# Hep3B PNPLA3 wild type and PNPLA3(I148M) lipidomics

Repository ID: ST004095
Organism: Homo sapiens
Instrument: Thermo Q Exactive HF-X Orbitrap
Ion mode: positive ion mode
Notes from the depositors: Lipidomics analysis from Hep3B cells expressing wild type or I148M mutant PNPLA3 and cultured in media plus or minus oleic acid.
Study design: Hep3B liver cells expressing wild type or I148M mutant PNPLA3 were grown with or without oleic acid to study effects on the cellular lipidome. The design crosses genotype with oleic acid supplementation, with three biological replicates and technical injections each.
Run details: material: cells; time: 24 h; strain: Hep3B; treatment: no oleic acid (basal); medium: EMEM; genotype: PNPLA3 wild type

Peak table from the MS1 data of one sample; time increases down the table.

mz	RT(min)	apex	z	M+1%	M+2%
1497.052	19.38	2.9e6	1	80	37
535.472	19.38	2.7e6	1	37	-
561.487	19.38	2.2e6	1	27	-
827.652	19.38	2.0e6	1	61	25
862.747	19.38	1.5e6	1	69	-
941.699	19.38	1.5e6	1	62	-
504.041	19.38	1.1e6	-	-	-
790.692	19.38	7.4e5	-	-	-
639.582	19.38	6.5e5	-	-	-
1442.007	19.38	5.7e5	-	-	-
925.725	19.40	3.6e6	1	62	-
801.637	19.40	2.3e6	1	66	26
495.441	19.40	1.9e6	1	31	-
1684.447	19.40	7.1e5	-	-	-
885.764	19.40	6.6e5	-	-	-
976.796	19.40	6.4e5	1	90	-
861.695	19.40	5.6e5	-	-	-
1570.398	19.40	5.6e5	1	47	-
856.739	19.41	4.5e6	1	59	-
915.683	19.41	3.7e6	1	77	-
950.777	19.41	2.1e6	1	59	-
523.472	19.41	2.1e6	-	-	-
507.440	19.41	2.1e6	1	37	-
836.730	19.41	1.9e6	1	76	21
481.425	19.41	1.5e6	1	33	-
509.456	19.41	1.5e6	-	-	-
924.768	19.41	1.4e6	1	83	-
866.670	19.41	1.2e6	-	-	-
563.503	19.41	1.0e6	-	-	-
936.796	19.41	1.0e6	1	41	-
623.503	19.41	7.0e5	-	-	-
800.716	19.41	6.0e5	-	-	-
1696.446	19.41	5.6e5	-	-	-
873.693	19.43	7.3e6	1	66	-
889.667	19.43	3.3e6	1	61	-
759.643	19.43	2.2e6	1	55	-
813.685	19.43	1.8e6	-	-	-
804.780	19.43	1.4e6	1	62	-
911.766	19.43	1.4e6	1	49	-
512.416	19.43	1.1e6	-	-	-
970.839	19.43	1.0e6	-	-	-
679.634	19.43	7.7e5	-	-	-
775.621	19.43	6.8e5	-	-	-
790.588	19.43	6.2e5	-	-	-
876.801	19.43	6.0e5	-	-	-
537.487	19.43	6.0e5	-	-	-
839.700	19.43	5.8e5	-	-	-
778.765	19.44	1.2e6	1	64	-
908.770	19.49	3.6e6	1	78	34
837.694	19.49	2.9e6	1	57	-
969.836	19.49	1.3e6	-	-	-
1485.053	19.49	7.9e5	1	109	49
204.098	19.49	5.9e5	-	-	-
369.351	19.50	3.5e6	1	31	-
1565.413	19.50	2.7e6	1	91	45
1395.007	19.50	2.5e6	1	80	36
996.802	19.50	1.3e6	1	92	-
951.741	19.50	1.2e6	1	62	-
863.710	19.50	1.1e6	1	71	22
1548.388	19.50	1.0e6	1	83	50
853.668	19.50	9.1e5	1	54	-
887.709	19.50	7.4e5	1	83	-
709.623	19.50	5.7e5	-	-	-
882.755	19.52	6.4e6	1	57	-
516.514	19.52	1.1e6	-	-	-
682.614	19.52	1.1e6	-	-	-
1403.994	19.52	1.1e6	1	62	33
974.805	19.52	9.2e5	-	-	-
931.916	19.52	7.8e5	-	-	-
1425.975	19.52	6.9e5	1	66	-
888.764	19.52	6.6e5	-	-	-
1421.021	19.53	5.9e6	1	81	45
968.916	19.53	2.2e6	1	69	22
951.884	19.53	1.5e6	1	59	-
970.785	19.53	8.6e5	1	68	-
760.690	19.53	6.0e5	-	-	-
1646.448	19.55	6.3e6	-	-	-
1675.459	19.56	2.2e6	1	83	-
1678.455	19.56	9.3e5	-	-	-
1452.996	19.56	8.4e5	-	-	-
383.330	19.58	7.3e5	-	-	-
838.748	19.58	7.3e5	1	59	-
972.801	19.59	2.7e6	1	81	-
952.797	19.59	1.4e6	1	58	-
1457.026	19.59	1.4e6	1	64	-
1250.139	19.59	1.2e6	1	79	-
1267.160	19.59	9.0e5	1	94	70
1478.003	19.59	8.4e5	1	90	43
951.803	19.59	6.8e5	-	-	-
924.789	19.61	7.3e6	-	-	-
849.694	19.61	6.9e6	1	58	-
901.724	19.61	6.1e6	1	69	25
891.684	19.61	3.7e6	1	58	25
926.781	19.61	2.2e6	1	57	-
865.669	19.61	2.1e6	1	62	-
917.699	19.61	2.1e6	1	69	28
927.738	19.61	1.6e6	1	62	36
886.780	19.61	1.3e6	-	-	-
901.770	19.61	8.4e5	-	-	-
912.801	19.61	7.1e5	1	80	-
